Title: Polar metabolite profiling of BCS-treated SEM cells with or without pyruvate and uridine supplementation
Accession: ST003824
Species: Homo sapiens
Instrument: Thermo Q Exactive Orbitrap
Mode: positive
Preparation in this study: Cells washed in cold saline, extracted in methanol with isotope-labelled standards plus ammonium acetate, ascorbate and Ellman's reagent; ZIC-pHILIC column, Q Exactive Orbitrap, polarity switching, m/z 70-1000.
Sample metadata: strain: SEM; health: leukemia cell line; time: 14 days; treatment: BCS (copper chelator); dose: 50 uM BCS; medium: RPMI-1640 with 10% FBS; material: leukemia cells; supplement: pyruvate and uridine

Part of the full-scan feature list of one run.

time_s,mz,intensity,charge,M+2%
537,120.065,1.5e6,-,-
537,143.056,6.5e5,-,-
538,192.050,6.5e6,1,-
538,337.029,4.8e6,1,9
538,95.012,3.4e6,-,-
538,110.027,2.3e6,-,-
538,319.018,1.4e6,1,11
540,126.022,3.0e7,1,4
540,174.039,3.6e6,1,-
540,251.036,2.4e6,1,10
540,210.060,1.4e6,1,-
540,323.093,9.0e5,-,-
540,501.065,7.7e5,1,-
540,338.340,6.9e5,1,-
541,177.039,4.4e7,1,1
541,141.018,1.1e7,1,1
541,129.018,6.7e6,1,-
541,199.021,6.0e6,1,-
541,368.080,2.3e6,-,-
541,84.044,2.1e6,-,-
541,113.023,9.3e5,-,-
541,111.007,7.3e5,-,-
541,178.070,6.9e5,-,-
541,148.003,6.6e5,-,-
543,194.065,3.9e6,1,-
543,159.028,8.9e5,-,-
544,110.027,3.4e6,-,-
544,373.035,9.9e5,1,-
544,85.028,7.5e5,-,-
546,170.057,2.9e7,1,1
546,361.055,1.2e7,1,3
546,101.071,1.8e6,-,-
546,237.005,1.3e6,-,-
546,255.016,1.3e6,-,-
546,136.061,8.4e5,-,-
547,348.068,1.4e7,1,2
547,378.081,4.0e6,1,-
547,360.059,3.1e6,-,-
547,486.070,7.9e5,1,-
547,72.080,6.3e5,-,-
549,377.085,1.2e6,-,-
549,147.069,7.4e5,-,-
550,147.081,1.4e6,-,-
550,130.044,1.3e6,-,-
550,130.042,5.9e5,-,-
551,133.060,5.2e6,-,-
551,375.038,8.7e5,-,-
551,394.076,7.7e5,1,-
551,367.002,6.2e5,-,-
551,414.004,5.9e5,-,-
553,130.049,2.5e8,1,1
553,147.076,2.0e8,1,1
553,131.053,1.5e7,1,-
553,84.044,1.2e7,1,-
553,171.076,4.0e6,1,-
553,101.071,3.6e6,1,-
553,148.073,1.7e6,-,-
553,233.076,7.2e5,-,-
554,664.112,8.0e6,1,6
554,332.560,1.1e6,2,-
554,848.123,6.9e5,1,-
556,87.055,4.4e6,1,-
556,276.997,1.0e6,-,-
556,216.062,9.0e5,-,-
556,123.055,7.5e5,-,-
556,551.072,6.2e5,1,-
556,102.127,6.0e5,-,-
557,74.023,1.0e6,-,-
557,284.028,8.2e5,2,-
559,133.060,1.0e8,1,1
559,87.055,8.1e6,1,-
559,116.034,4.5e6,1,-
559,134.057,8.0e5,-,-
560,88.039,8.9e5,-,-
560,263.086,8.0e5,-,-
560,189.196,6.7e5,-,-
562,493.109,1.6e6,1,-
562,133.066,6.7e5,-,-
563,383.037,8.2e6,1,3
563,90.055,3.7e6,1,-
563,191.066,2.4e6,1,-
563,382.040,2.0e6,-,-
563,399.010,1.3e6,-,-
563,347.070,1.2e6,-,-
563,257.076,9.9e5,-,-
563,473.117,6.5e5,-,-
563,743.084,6.2e5,1,-
563,190.071,6.1e5,-,-
565,224.076,1.1e6,-,-
566,106.050,7.5e6,1,-
566,162.076,3.2e6,1,-
566,132.065,1.6e6,-,-
566,258.109,1.3e6,-,-
566,414.004,9.8e5,1,-
566,166.071,8.0e5,-,-
566,88.112,7.1e5,-,-
566,76.039,7.0e5,-,-
566,367.003,6.6e5,-,-
568,104.070,7.7e6,1,-
568,87.044,1.5e6,-,-
568,86.060,1.4e6,1,-
568,110.057,1.3e6,-,-
568,180.086,9.5e5,1,-
568,361.181,6.9e5,1,-
569,102.055,2.4e6,-,-
571,84.044,5.1e6,-,-
574,355.066,1.3e6,1,-
575,173.201,7.4e5,1,-
575,131.034,6.3e5,-,-
577,148.060,1.2e8,1,1
577,130.050,6.1e7,1,1
577,149.063,7.4e6,1,1
577,154.074,7.1e6,-,-
577,102.055,6.1e6,1,-
577,216.062,2.1e6,1,-
577,136.063,2.1e6,-,-
577,171.076,1.2e6,1,-
577,238.044,5.9e5,-,-
578,131.117,9.6e5,-,-
583,399.142,6.6e6,1,4
583,156.042,1.5e6,1,-
583,159.076,1.1e6,-,-
583,130.159,6.2e5,1,-
584,339.106,3.4e6,1,2
584,206.055,2.3e6,1,-
584,184.062,6.2e5,-,-
586,367.137,2.1e7,1,2
586,176.103,1.2e6,1,-
586,124.999,1.2e6,-,-
586,427.103,8.7e5,-,-
587,184.073,2.6e8,1,1
587,262.050,7.7e6,-,-
587,134.044,1.5e6,1,-
587,139.055,1.1e6,-,-
587,185.070,8.8e5,-,-
589,114.091,1.2e6,-,-
590,131.118,1.7e6,-,-
592,688.127,2.5e6,1,11
593,130.050,7.2e6,1,-
593,147.076,3.4e6,-,-
593,84.044,7.6e5,-,-
593,133.060,7.0e5,-,-
595,505.068,3.6e7,1,8
595,508.071,7.4e6,1,7
595,189.196,1.1e6,-,-
595,321.091,7.3e5,1,-
598,527.050,1.3e6,1,9
598,173.021,1.1e6,-,-
601,477.079,1.3e6,1,-
601,250.091,8.5e5,1,-
605,166.071,2.5e7,1,1
605,489.113,1.1e6,1,-
607,210.060,1.2e6,1,-
607,320.059,6.9e5,-,-
608,428.034,4.2e6,1,3
608,192.050,8.7e5,1,-
610,630.065,8.7e5,-,-
610,136.061,5.9e5,-,-
611,608.087,4.6e6,1,5
611,204.086,3.1e6,1,-
611,138.055,1.3e6,1,-
611,293.097,6.7e5,1,-
613,148.060,6.4e6,1,-
613,130.050,3.8e6,1,-
613,321.091,7.8e5,-,-
613,278.086,7.6e5,1,-
617,275.087,1.4e6,1,-
622,231.097,5.9e5,1,-
623,277.138,7.1e5,1,-
637,263.123,3.8e6,1,1
639,203.052,3.8e6,1,-
639,165.088,2.1e6,-,-
639,244.078,1.0e6,1,-
640,223.074,8.6e5,-,-
654,88.075,7.7e5,-,-
655,231.010,1.5e6,1,-
658,210.060,1.0e6,1,-
658,226.055,6.4e5,-,-
660,365.080,8.3e5,1,-
661,212.095,5.6e6,1,5
661,737.989,6.3e5,1,17
663,508.001,7.5e6,1,3
663,405.007,2.3e6,1,3
663,584.086,1.0e6,1,5
664,529.969,2.0e6,1,16
664,422.034,1.2e6,1,-
664,570.995,8.9e5,1,16
667,291.129,1.9e6,1,-
671,136.061,1.2e6,1,-
672,177.050,2.2e6,1,-
672,134.045,1.7e6,1,-
674,199.032,1.9e6,1,-
683,305.096,2.0e6,1,2
683,327.078,1.5e6,1,-
683,350.154,6.2e5,1,-
683,148.060,6.0e5,1,-
684,277.102,5.9e5,1,-
723,502.001,1.4e6,1,3
724,484.974,2.0e6,1,3
724,506.943,7.5e5,1,18
743,483.989,9.0e5,1,3
750,133.097,1.8e6,1,-
750,116.070,9.2e5,1,-
815,130.086,9.0e5,1,-
817,155.127,3.9e6,-,-
817,137.103,2.0e6,-,-
817,147.112,7.0e5,1,-
820,322.075,4.3e6,1,2
820,344.057,2.7e6,1,2
846,175.118,3.3e7,1,-
846,146.165,9.1e5,-,-
848,185.127,1.7e7,-,-
848,184.123,8.3e5,-,-
858,146.165,8.5e5,-,-
938,171.149,9.3e5,-,-
997,146.165,9.0e5,-,-
1038,165.087,1.0e6,1,-
1050,146.165,9.0e5,-,-
1062,146.165,1.5e6,1,-
1064,130.957,7.4e5,-,-
1073,380.897,2.4e6,1,-
1073,780.793,9.2e5,-,-
1073,769.802,7.6e5,-,-
1073,128.946,7.5e5,-,-
1073,128.991,6.1e5,-,-
1074,296.916,6.2e6,-,-
1074,716.823,2.3e6,-,-
1074,822.787,2.2e6,-,-
1074,886.758,9.4e5,-,-
1074,685.821,8.9e5,-,-
1074,466.839,7.8e5,-,-
1074,897.750,7.2e5,-,-
1074,157.083,6.6e5,-,-
1074,694.840,6.2e5,-,-
1074,572.801,6.2e5,-,-
1074,128.961,6.0e5,-,-
1076,402.880,1.1e7,1,3
1076,252.927,3.0e6,1,-
1076,354.893,2.6e6,-,-
1076,548.864,2.3e6,-,-
1076,760.783,1.8e6,1,-
1076,742.751,1.8e6,1,-
1076,990.751,1.3e6,1,-
1076,634.814,1.3e6,-,-
1076,656.797,1.1e6,-,-
1076,612.831,1.1e6,-,-
1076,711.749,1.1e6,-,-
1076,968.767,1.0e6,-,-
1076,802.777,1.0e6,1,-
1076,581.834,9.3e5,-,-
1076,813.768,8.4e5,-,-
1076,833.779,8.3e5,1,-
1076,771.775,7.0e5,-,-
1076,709.777,6.9e5,-,-
1076,970.738,6.3e5,-,-
1076,601.844,6.1e5,-,-
1077,128.953,2.8e8,1,1
1077,274.909,8.8e7,1,2
1077,340.880,5.3e7,1,2
1077,380.872,3.6e7,1,-
1077,446.844,2.7e7,1,3
1077,552.810,1.7e7,1,3
1077,486.837,1.7e7,1,3
1077,424.862,1.2e7,1,3
1077,208.938,8.0e6,1,-
1077,636.787,6.5e6,1,4
1077,530.827,6.4e6,1,4
1077,614.804,6.0e6,-,-
1077,592.826,5.7e6,1,5
1077,570.843,5.2e6,-,-
1077,486.862,5.1e6,1,5
1077,464.880,5.1e6,-,-
1077,654.824,4.9e6,1,5
1077,676.802,4.5e6,-,-
1077,698.785,4.5e6,1,-
1077,420.865,3.5e6,1,3
1077,720.768,3.4e6,-,-
1077,764.729,3.3e6,1,-
1077,632.842,2.9e6,1,4
1077,738.806,2.7e6,1,-
1077,804.751,2.6e6,1,6
1077,698.758,2.5e6,1,17
1077,906.769,2.4e6,1,-
1077,928.752,2.0e6,1,-
1077,826.733,1.9e6,-,-
1077,212.935,1.8e6,-,-
1077,358.890,1.7e6,-,-
1077,954.675,1.5e6,-,-
1077,605.789,1.4e6,-,-
1077,950.729,1.3e6,1,-
1077,625.781,1.3e6,-,-
1077,875.767,1.2e6,-,-
1077,687.794,1.2e6,-,-
1077,678.760,1.2e6,-,-
1077,864.775,1.1e6,-,-
1077,603.817,1.1e6,1,-
1077,749.792,1.1e6,-,-
1077,561.825,1.1e6,-,-
1077,848.710,1.1e6,-,-
1077,791.785,1.0e6,1,-
1077,910.716,9.5e5,-,-
1077,499.826,9.4e5,-,-
1077,866.751,9.1e5,1,-
1077,811.796,8.8e5,-,-
1077,959.749,7.8e5,-,-
1077,855.756,7.5e5,-,-
1077,853.783,7.1e5,-,-
1077,948.756,6.9e5,-,-
1077,939.744,6.5e5,-,-
1077,689.766,6.3e5,-,-
1079,234.917,9.6e7,1,1
1079,658.770,7.1e6,1,4
1079,592.800,6.2e6,1,14
1079,314.901,6.2e6,-,-
1079,508.844,6.2e6,1,-
1079,782.766,2.6e6,-,-
1079,526.882,2.6e6,1,-
1079,541.818,1.3e6,1,-
1079,665.816,1.3e6,-,-
1079,800.804,1.2e6,-,-
1079,707.804,1.1e6,1,-
1079,932.698,9.4e5,1,-
1079,645.806,8.6e5,-,-
1079,740.779,8.5e5,-,-
1079,870.693,8.0e5,-,-
1079,917.760,7.9e5,-,-
1079,667.789,7.9e5,1,-
1079,583.808,7.5e5,-,-
1079,976.658,6.0e5,-,-
1079,526.830,6.0e5,-,-
1079,751.764,5.9e5,-,-
1080,318.898,1.4e7,-,-
1080,128.958,2.1e6,-,-
1080,696.813,1.1e6,1,-
1080,884.786,1.1e6,-,-
1080,128.959,8.9e5,-,-
1080,729.787,8.2e5,-,-
1080,550.837,7.5e5,-,-
1080,519.837,7.5e5,-,-
1080,643.833,7.3e5,-,-
1080,610.859,6.7e5,-,-
1080,274.925,6.3e5,-,-
1081,168.945,3.3e7,-,-
1081,844.764,1.6e6,1,-
1081,718.796,1.1e6,-,-
1081,623.823,1.1e6,-,-
1081,727.814,8.6e5,-,-
1081,382.876,7.3e5,-,-
1086,128.948,1.7e6,-,-
1087,74.096,1.3e6,-,-
1092,144.927,9.7e5,-,-
1099,118.086,1.4e6,-,-
1099,356.854,1.1e6,1,8
1099,396.846,8.5e5,-,-
1101,250.891,3.3e6,1,7
1101,290.883,2.4e6,1,7
1102,160.901,3.3e6,-,-
1102,184.919,1.7e6,-,-
1104,144.927,1.5e7,1,6
1104,162.899,1.1e6,-,-
1105,78.955,1.6e6,-,-
1105,266.865,1.6e6,1,16
1105,306.857,9.5e5,-,-
1107,200.893,1.0e6,-,-
1107,322.830,5.9e5,-,-
1110,160.901,9.4e6,1,15
1110,94.929,2.4e6,-,-
1110,282.838,1.1e6,1,23
1112,216.867,5.9e5,-,-
1113,298.812,8.4e5,-,-
1116,176.875,6.3e6,1,22
1116,94.929,2.7e6,-,-
1141,144.927,1.5e6,-,-
1154,128.953,1.5e6,-,-
1197,212.095,1.4e6,1,5
